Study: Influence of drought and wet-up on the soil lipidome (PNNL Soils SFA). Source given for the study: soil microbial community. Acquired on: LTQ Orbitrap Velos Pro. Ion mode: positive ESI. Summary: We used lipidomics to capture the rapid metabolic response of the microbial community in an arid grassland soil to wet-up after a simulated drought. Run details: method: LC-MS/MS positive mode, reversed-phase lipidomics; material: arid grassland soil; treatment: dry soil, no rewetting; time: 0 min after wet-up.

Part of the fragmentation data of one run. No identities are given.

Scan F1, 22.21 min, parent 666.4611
(553.4412,0.06) (554.4464,0.07) (608.5037,0.09) (609.5081,0.60) (610.4446,1.00) (611.0981,0.03) (630.6321,0.03) (647.8168,0.03) (648.6534,0.33)

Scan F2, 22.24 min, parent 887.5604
(515.2426,0.41) (547.2224,0.19) (548.2354,0.68) (549.2390,0.57) (575.2641,0.68) (593.2744,0.32) (607.2504,0.37) (608.2553,0.79) (609.2595,0.59) (887.5631,1.00)

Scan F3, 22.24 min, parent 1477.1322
(991.9117,0.12) (1005.9962,0.11) (1023.9441,0.30) (1038.0251,0.13) (1055.9459,0.69) (1069.9252,0.28) (1087.9548,1.00) (1102.0935,0.10) (1119.8939,0.31) (1186.0553,0.15)

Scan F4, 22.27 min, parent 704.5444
(162.0215,0.02) (164.0355,1.00) (541.4723,0.04) (563.6083,0.24) (685.6832,0.03) (686.7675,0.08) (688.2308,0.02)

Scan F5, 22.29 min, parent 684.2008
(147.0652,0.13) (149.0444,0.16) (207.0317,0.15) (221.0837,0.41) (225.0424,0.15) (281.0500,0.19) (341.0166,1.00) (355.0688,0.54) (359.0271,0.40) (429.0869,0.34)

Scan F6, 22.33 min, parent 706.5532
(164.0967,1.00) (165.0640,0.30) (542.5624,0.03) (687.7255,0.03) (688.7238,0.04)

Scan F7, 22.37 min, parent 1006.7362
(566.7075,0.15) (630.3437,0.16) (700.4012,0.16) (727.3929,0.17) (928.9312,0.17) (953.0359,0.17) (971.9202,0.15) (976.4751,0.16) (987.9495,0.34) (988.7668,1.00)

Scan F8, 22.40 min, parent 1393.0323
(1217.1394,1.00) (1218.1140,0.76) (1375.0636,0.04)

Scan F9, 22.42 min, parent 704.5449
(163.9996,1.00) (165.0854,0.04) (563.5459,0.28) (686.7737,0.05)

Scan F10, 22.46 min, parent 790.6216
(183.9800,1.00) (184.9754,0.17) (186.0708,0.06) (754.6215,0.04) (772.7251,0.47)

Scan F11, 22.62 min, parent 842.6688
(109.1012,0.03) (184.0729,1.00) (185.0763,0.17) (186.0781,0.04) (325.0466,0.03) (706.5142,0.03) (798.6746,0.06) (824.6407,0.05) (824.7938,0.04) (842.6755,0.26)

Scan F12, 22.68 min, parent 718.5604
(164.0282,0.59) (555.6241,0.03) (577.5612,1.00) (699.6762,0.05) (700.6554,0.12)

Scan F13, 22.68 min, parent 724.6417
(380.3632,0.04) (486.5513,0.09) (488.4860,1.00) (489.4811,0.12) (705.7289,0.02) (706.7214,0.05)

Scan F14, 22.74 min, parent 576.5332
(263.2242,0.06) (270.2502,0.09) (295.2395,0.13) (306.2507,0.41) (307.2392,0.11) (319.2732,0.10) (324.2671,1.00) (338.2919,0.16) (557.5740,0.17) (558.5646,0.48)

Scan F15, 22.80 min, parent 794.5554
(164.0110,0.66) (516.4564,0.08) (527.3627,0.07) (528.3337,0.08) (542.4448,0.05) (614.5781,0.12) (692.6168,0.11) (758.7186,0.06) (776.6594,1.00) (777.5666,0.06)

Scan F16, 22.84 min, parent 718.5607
(164.0233,0.29) (184.0712,0.02) (577.6180,1.00) (682.7221,0.04) (699.7048,0.14) (700.6919,0.28) (701.6512,0.02)

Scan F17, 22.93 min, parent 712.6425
(460.5229,0.09) (474.5408,0.06) (488.5406,1.00) (489.4728,0.12) (694.7601,0.04)

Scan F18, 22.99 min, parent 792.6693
(236.0997,0.03) (482.4424,0.26) (500.4581,0.53) (510.4694,0.24) (528.4752,1.00) (529.4979,0.04) (774.7719,0.04)

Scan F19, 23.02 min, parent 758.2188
(147.0653,0.27) (149.0445,0.34) (221.0839,0.43) (225.0424,0.14) (281.0503,1.00) (299.0610,0.37) (341.0169,0.67) (355.0692,0.38) (359.0276,0.26) (415.0356,0.45)

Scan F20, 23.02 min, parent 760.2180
(147.0652,0.40) (149.0444,0.56) (221.0838,0.53) (281.0502,1.00) (282.0507,0.40) (283.0475,0.48) (299.0608,0.38) (341.0169,0.56) (343.0145,0.48) (417.0337,0.35)

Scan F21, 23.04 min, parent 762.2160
(147.0651,0.17) (149.0444,0.22) (184.0726,1.00) (221.0835,0.16) (281.0499,0.31) (282.0501,0.21) (283.0472,0.35) (343.0144,0.28) (357.0657,0.17) (417.0328,0.18)

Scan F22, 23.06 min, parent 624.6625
(312.3170,0.04) (368.4352,0.03) (588.7949,0.07) (592.7024,0.11) (605.9288,0.06) (606.7807,1.00) (607.7969,0.07)

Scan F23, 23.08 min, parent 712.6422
(488.4963,1.00) (489.4657,0.18) (693.7348,0.04) (694.7114,0.08)

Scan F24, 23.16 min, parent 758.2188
(147.0653,0.28) (149.0445,0.34) (221.0839,0.41) (281.0503,1.00) (299.0610,0.37) (341.0170,0.74) (355.0692,0.38) (359.0275,0.26) (415.0357,0.46) (429.0873,0.14)

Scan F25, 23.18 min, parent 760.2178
(147.0651,0.43) (149.0444,0.54) (221.0837,0.51) (281.0501,1.00) (282.0504,0.39) (283.0472,0.50) (299.0604,0.39) (341.0168,0.53) (343.0145,0.47) (417.0339,0.42)

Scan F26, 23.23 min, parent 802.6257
(183.9957,1.00) (640.6639,0.26) (784.6764,0.15)

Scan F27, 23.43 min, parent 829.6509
(184.0728,1.00) (185.0764,0.11) (411.3611,0.06) (429.3716,0.08) (517.2580,0.07) (534.2610,0.08) (535.2692,0.19) (550.2570,0.03) (551.2646,0.13) (811.5471,0.03)

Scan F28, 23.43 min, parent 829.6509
(184.0363,0.04) (411.4099,0.30) (429.4055,0.39) (517.3538,0.02) (534.4325,0.02) (535.3507,0.07) (551.2708,0.07) (811.7332,0.13) (812.6525,0.03) (829.6400,1.00)

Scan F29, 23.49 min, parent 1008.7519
(563.5948,0.05) (676.7704,0.32) (752.6658,0.05) (808.7538,0.19) (948.6130,0.09) (972.9733,0.11) (976.8820,0.05) (980.8901,0.05) (990.8227,1.00) (991.7416,0.12)

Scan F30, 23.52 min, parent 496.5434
(240.2360,0.11) (268.2685,0.33) (296.2896,0.17) (440.2742,0.06) (478.5608,1.00) (479.5796,0.38)

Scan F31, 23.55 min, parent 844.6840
(184.0728,1.00) (185.0761,0.22) (186.0766,0.05) (523.2685,0.10) (539.2661,0.08) (549.2487,0.07) (566.2484,0.07) (567.2591,0.27) (844.6949,0.04)

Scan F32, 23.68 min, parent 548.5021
(296.2778,0.08) (310.3415,0.02) (419.4048,0.06) (473.8962,0.02) (475.3622,1.00) (529.6424,0.05) (530.5796,0.20) (531.4142,0.18)

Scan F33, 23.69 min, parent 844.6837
(184.0727,1.00) (185.0769,0.12) (197.7964,0.06) (523.2681,0.13) (549.2324,0.07) (567.2602,0.34) (616.4964,0.06) (664.6246,0.18) (682.6093,0.09) (801.3510,0.07)

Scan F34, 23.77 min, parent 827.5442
(549.2613,1.00) (799.6588,0.16) (809.7273,0.09)

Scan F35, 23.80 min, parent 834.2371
(147.0653,0.24) (149.0445,0.34) (221.0838,0.72) (281.0502,0.67) (283.0475,0.24) (299.0609,0.23) (341.0168,0.25) (355.0690,1.00) (356.0699,0.52) (357.0667,0.67)

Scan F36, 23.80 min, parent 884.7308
(95.0847,0.04) (184.0713,0.04) (479.4165,0.04) (547.2313,0.21) (548.2291,0.08) (589.2427,0.05) (606.2433,0.21) (607.2538,1.00) (866.6729,0.09) (866.8551,0.05)

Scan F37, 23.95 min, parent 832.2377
(147.0652,0.16) (149.0445,0.22) (184.0727,0.86) (221.0837,0.49) (266.9987,0.13) (281.0503,0.53) (299.0604,0.22) (341.0166,0.29) (355.0688,1.00) (415.0345,0.22)

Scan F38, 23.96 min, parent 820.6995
(500.4400,0.02) (510.4767,0.20) (528.4606,0.65) (529.4175,0.02) (556.4566,0.04) (802.8295,0.13) (820.7009,1.00)

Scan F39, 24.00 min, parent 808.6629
(262.2574,0.05) (616.7078,0.05) (628.6891,1.00) (629.4025,0.03) (630.6918,0.14) (646.6796,0.30) (790.8531,0.21)

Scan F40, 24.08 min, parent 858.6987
(561.5270,0.04) (580.2735,0.08) (591.4597,0.03) (696.6835,1.00) (800.6873,0.03) (812.7914,0.04) (822.8750,0.08) (823.7666,0.04) (840.7651,0.84) (841.7220,0.11)

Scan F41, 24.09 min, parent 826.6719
(183.9980,0.32) (548.3823,0.04) (549.3614,0.05) (571.6147,0.04) (572.5040,0.07) (664.6788,0.09) (790.7673,0.10) (794.9045,0.04) (808.7501,1.00) (809.7220,0.10)

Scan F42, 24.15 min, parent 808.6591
(262.2031,0.06) (498.4522,0.03) (510.4412,0.04) (516.4602,0.07) (528.4854,0.13) (616.6702,0.05) (628.6385,1.00) (630.6237,0.14) (646.6400,0.28) (790.7982,0.27)

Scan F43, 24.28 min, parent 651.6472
(301.2917,0.40) (465.3494,0.37) (633.5950,1.00) (634.6819,0.48)

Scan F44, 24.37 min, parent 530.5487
(259.1926,0.09) (263.1471,0.03) (474.4005,0.07) (485.3387,0.04) (494.4095,0.03) (510.1284,0.03) (512.2985,0.31) (513.5029,0.71) (517.2371,0.03) (530.5566,1.00)

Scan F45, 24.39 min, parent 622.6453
(264.2665,0.15) (265.3279,0.05) (267.2609,0.17) (282.2823,0.20) (300.2785,0.34) (323.3387,0.26) (340.3971,0.19) (586.7161,0.05) (603.8188,0.05) (604.7210,1.00)

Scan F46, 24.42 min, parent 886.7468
(549.2477,0.10) (591.2587,0.02) (608.2612,0.11) (609.2685,1.00)

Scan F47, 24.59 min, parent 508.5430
(490.4902,1.00)

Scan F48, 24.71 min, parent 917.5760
(503.2434,0.26) (521.2541,0.19) (552.2722,0.36) (565.2437,0.56) (579.2585,1.00) (606.2462,0.28) (607.2541,0.62) (639.2800,0.86) (799.5507,0.20) (885.5502,0.35)

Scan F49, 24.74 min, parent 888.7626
(517.4339,0.02) (591.5004,0.09) (595.5485,0.09) (609.3533,0.14) (610.3261,0.24) (852.9113,0.03) (853.8065,0.07) (870.8013,0.26) (871.7395,1.00) (872.4810,0.02)

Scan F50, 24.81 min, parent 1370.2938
(596.2678,0.21) (774.8419,0.47) (998.7552,0.14) (1195.9210,0.18) (1312.8955,0.11) (1325.8835,0.12) (1334.8988,0.09) (1339.2496,0.09) (1352.0884,1.00) (1353.1332,0.52)

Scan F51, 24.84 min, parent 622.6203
(267.1995,0.65) (295.2522,0.05) (312.2600,0.07) (323.2907,1.00) (356.3379,0.10) (408.3662,0.03) (594.7017,0.03) (604.6332,0.62) (605.7436,0.03)

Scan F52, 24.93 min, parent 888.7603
(589.5418,0.04) (591.5351,0.10) (593.5720,0.04) (595.5215,0.10) (609.4032,0.04) (610.3662,0.04) (852.7606,0.04) (853.7805,0.10) (870.7734,0.35) (871.7439,1.00)

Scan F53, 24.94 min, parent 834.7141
(545.5151,0.07) (547.5240,0.10) (563.5341,0.22) (567.3500,0.03) (569.5417,0.13) (798.8484,0.06) (799.8094,0.11) (816.8281,1.00) (817.6915,0.32)

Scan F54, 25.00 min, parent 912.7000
(259.1873,0.15) (335.2346,0.16) (591.4874,0.27) (593.5294,0.28) (615.5688,0.14) (617.5538,0.13) (619.5286,0.71) (621.5776,0.41) (894.9948,0.61) (895.7997,1.00)

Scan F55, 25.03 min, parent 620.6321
(265.2578,0.19) (278.2517,0.11) (279.3021,0.15) (281.2184,0.14) (321.3174,0.33) (337.3144,0.22) (340.3885,0.10) (592.7114,1.00) (601.6846,0.08) (602.6720,0.96)

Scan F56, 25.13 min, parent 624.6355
(97.1007,0.07) (266.2837,0.06) (284.2944,0.13) (300.3254,1.00) (312.3254,0.05) (328.3566,0.06) (340.3568,0.08) (356.3881,0.76) (368.3879,0.05) (606.6136,0.43)

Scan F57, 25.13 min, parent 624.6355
(300.3277,0.21) (356.4054,0.20) (606.6687,1.00) (607.4984,0.03)

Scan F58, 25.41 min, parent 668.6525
(282.2323,0.03) (300.2423,0.02) (632.7336,0.07) (649.9965,0.11) (650.6871,1.00) (651.5241,0.04)

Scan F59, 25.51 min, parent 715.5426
(187.0515,0.08) (227.0358,0.11) (529.4355,0.13) (541.5245,0.09) (591.4001,0.09) (633.4548,0.08) (659.5934,0.08) (679.7027,0.09) (696.6832,1.00) (697.6770,0.98)

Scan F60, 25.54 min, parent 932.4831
(520.1302,0.13) (521.1342,0.05) (592.1526,0.06) (593.1575,0.09) (594.1669,1.00) (621.1550,0.11) (653.1805,0.87) (654.1851,0.19) (872.4654,0.07) (932.4785,0.13)

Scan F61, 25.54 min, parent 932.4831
(594.2100,0.09) (621.2161,0.03) (622.2145,0.05) (653.2399,0.30) (654.2117,1.00) (655.3228,0.03) (872.5057,0.06) (900.5195,0.03) (913.8199,0.04) (914.7986,0.08)

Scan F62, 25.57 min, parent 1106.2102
(296.3294,0.04) (297.3329,0.02) (552.6064,0.52) (553.6096,1.00) (554.6131,0.51)

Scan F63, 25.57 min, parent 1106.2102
(552.8551,0.59) (553.7418,1.00) (554.6289,0.46)

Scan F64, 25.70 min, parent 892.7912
(594.5637,0.05) (595.5891,0.14) (596.5482,0.30) (597.5126,0.37) (598.5403,0.09) (599.5224,0.11) (601.6520,0.02) (857.7637,0.09) (875.1008,0.13) (875.7934,1.00)

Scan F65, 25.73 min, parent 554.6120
(283.3186,0.01) (296.3305,0.14) (297.3339,0.22) (298.3372,0.05) (300.3254,0.02) (301.3288,0.02) (535.5997,0.10) (536.6036,0.06) (554.6130,1.00)

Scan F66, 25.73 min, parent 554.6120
(535.8270,1.00) (536.8182,0.09)

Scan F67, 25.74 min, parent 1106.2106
(296.3295,0.03) (297.3343,0.03) (552.6061,0.48) (553.6093,1.00) (554.6125,0.49)

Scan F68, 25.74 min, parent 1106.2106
(552.6790,0.50) (553.6542,1.00) (554.6430,0.53)

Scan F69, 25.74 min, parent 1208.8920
(664.5962,0.06) (835.8009,0.36) (853.8325,0.12) (1150.9648,0.04) (1172.9701,0.12) (1176.9009,0.03) (1181.0140,0.06) (1190.3094,0.16) (1191.0022,1.00) (1191.9843,0.08)

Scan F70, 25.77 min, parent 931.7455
(653.3859,0.05) (863.8524,0.05) (871.6147,0.09) (873.7859,0.16) (895.8880,0.12) (896.9542,0.06) (899.9085,0.08) (913.0917,0.34) (913.8960,1.00) (914.9553,0.16)

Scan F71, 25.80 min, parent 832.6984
(397.3641,0.11) (550.5430,0.05) (576.5436,0.06) (578.5933,0.04) (772.7480,0.04) (796.7761,0.06) (797.8304,0.06) (800.8633,0.05) (814.7872,1.00) (815.8146,0.07)

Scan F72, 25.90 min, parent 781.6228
(557.3744,0.03) (613.4367,0.27) (669.4994,1.00) (725.5611,0.19)

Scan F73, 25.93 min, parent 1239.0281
(103.9688,0.07) (163.1483,0.28) (181.1580,1.00) (194.9955,0.07) (199.1689,0.20) (213.1842,0.34) (333.9196,0.08) (791.7774,0.07) (949.8746,0.07) (1220.9623,0.10)

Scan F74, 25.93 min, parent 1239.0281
(379.3294,0.16) (411.3581,0.27) (609.5023,0.13) (694.6913,0.14) (793.7766,0.20) (1203.0796,0.19) (1207.0696,0.14) (1220.3761,0.13) (1221.1277,1.00) (1222.1530,0.20)

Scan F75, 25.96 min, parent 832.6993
(397.4458,0.03) (547.4785,0.02) (553.4297,0.04) (554.3439,0.05) (566.5914,0.04) (576.5995,0.03) (796.8087,0.06) (800.7711,0.05) (814.8367,1.00) (815.7163,0.10)

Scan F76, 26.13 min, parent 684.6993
(384.3258,0.01) (386.3412,0.01) (684.7007,1.00)

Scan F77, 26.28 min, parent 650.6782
(267.2767,0.02) (295.3124,0.63) (323.3373,1.00) (324.2124,0.02) (328.3655,0.12) (351.3781,0.07) (356.4178,0.12) (618.6566,0.19) (632.6241,0.12)

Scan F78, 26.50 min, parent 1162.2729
(563.6297,0.02) (580.6373,0.48) (581.6407,1.00) (582.6437,0.50)

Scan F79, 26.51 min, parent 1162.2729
(580.8566,0.62) (581.7288,1.00) (582.6436,0.54)

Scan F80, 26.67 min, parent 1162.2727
(580.6376,0.51) (581.6409,1.00) (582.6440,0.51)

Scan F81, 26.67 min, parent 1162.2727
(580.7111,0.50) (581.6591,1.00) (582.6441,0.51) (1143.9141,0.03)

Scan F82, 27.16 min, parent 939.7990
(657.6836,0.06) (683.6517,0.05) (685.5958,0.07) (852.7920,0.06) (881.9067,0.14) (903.9957,0.11) (907.6988,0.09) (921.0956,0.25) (921.9404,1.00) (922.8482,0.15)

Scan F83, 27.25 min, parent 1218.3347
(591.6630,0.02) (608.6684,0.48) (609.6713,1.00) (610.6746,0.50)

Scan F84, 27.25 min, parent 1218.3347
(608.8551,0.56) (609.7631,1.00) (610.6806,0.51)

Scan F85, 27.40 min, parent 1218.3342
(608.6683,0.50) (609.6711,1.00) (610.6746,0.49)

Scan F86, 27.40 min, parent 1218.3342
(608.7505,0.49) (609.7460,1.00) (610.7318,0.50)

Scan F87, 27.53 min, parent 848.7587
(548.5142,0.38) (549.4974,0.54) (550.5551,0.40) (551.5284,0.38) (574.5793,0.38) (575.5726,0.70) (576.5791,0.76) (577.5460,1.00) (603.5145,0.19) (831.7719,0.91)

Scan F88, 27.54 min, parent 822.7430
(523.6017,0.12) (547.5299,0.12) (548.5593,0.41) (549.5746,0.81) (550.5770,0.78) (551.5705,1.00) (576.5611,0.11) (577.5696,0.17) (804.9200,0.16) (805.9235,0.25)

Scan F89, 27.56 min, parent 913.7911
(109.1006,0.51) (215.0656,0.40) (274.3136,0.39) (342.7330,0.31) (366.0366,0.35) (371.0116,0.34) (570.4398,1.00) (646.9017,0.36) (657.7465,0.38) (773.9519,0.33)

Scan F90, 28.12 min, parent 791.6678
(187.0362,0.36) (411.4134,0.20) (527.4565,0.17) (595.5207,0.48) (605.6985,0.66) (609.5170,0.50) (617.7181,0.65) (655.6139,0.19) (665.5910,0.16) (773.7794,1.00)

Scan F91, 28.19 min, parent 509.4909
(127.1434,0.25) (137.0966,0.26) (141.1419,0.32) (155.1321,0.31) (211.1054,0.36) (249.2445,0.48) (267.1811,1.00) (283.2538,0.50) (491.3549,0.42) (509.4858,0.83)

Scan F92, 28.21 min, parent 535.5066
(121.1281,0.24) (123.0666,0.24) (149.0478,0.23) (237.1886,0.20) (261.3163,0.26) (279.2209,0.87) (281.2451,0.35) (293.2432,0.24) (467.3410,1.00) (517.3892,0.43)

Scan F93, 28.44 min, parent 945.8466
(645.6481,0.08) (663.5523,0.09) (674.5023,0.12) (885.9239,0.11) (887.7159,0.10) (909.9679,0.10) (910.9998,0.11) (926.9582,0.21) (927.8975,1.00) (928.8993,0.39)

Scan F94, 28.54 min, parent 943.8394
(622.6658,0.13) (630.6042,0.22) (632.6685,0.14) (644.6877,0.18) (645.6949,0.10) (646.7588,0.13) (908.0952,0.11) (909.0045,0.12) (925.8276,0.82) (926.9172,1.00)

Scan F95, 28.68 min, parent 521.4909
(123.1400,0.24) (135.1082,0.24) (149.1136,0.21) (163.1348,0.18) (261.2587,0.53) (279.1912,1.00) (283.2780,0.19) (293.1869,0.17) (295.3167,0.17) (503.4161,0.31)

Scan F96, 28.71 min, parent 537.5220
(125.1355,0.40) (137.0819,0.33) (211.1809,0.71) (249.1854,0.68) (267.1971,0.68) (281.2931,0.39) (311.2762,1.00) (469.3651,0.32) (519.3917,0.52) (520.1367,0.65)

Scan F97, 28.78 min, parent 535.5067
(261.3007,0.18) (279.1956,0.43) (281.3117,0.20) (293.3062,0.16) (295.3052,0.14) (343.2328,0.12) (411.2720,0.16) (467.2758,1.00) (517.3552,0.45) (535.5089,0.68)

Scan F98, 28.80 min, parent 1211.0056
(761.0598,0.07) (926.3068,0.07) (1058.2280,0.09) (1153.2135,0.13) (1175.2540,0.19) (1176.1453,0.10) (1179.1418,0.07) (1181.1746,0.07) (1193.0137,1.00) (1194.0013,0.25)

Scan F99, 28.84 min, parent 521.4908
(123.1331,0.12) (225.1509,0.40) (237.1774,0.11) (261.2319,0.48) (265.2987,0.18) (279.2185,1.00) (283.2487,0.13) (293.2391,0.28) (295.1670,0.24) (503.4551,0.25)

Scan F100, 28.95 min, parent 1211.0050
(762.0397,0.06) (782.8936,0.12) (1081.1353,0.08) (1153.2104,0.13) (1175.0941,0.19) (1176.0486,0.17) (1179.8871,0.06) (1192.9641,1.00) (1194.1173,0.14) (1202.1407,0.07)
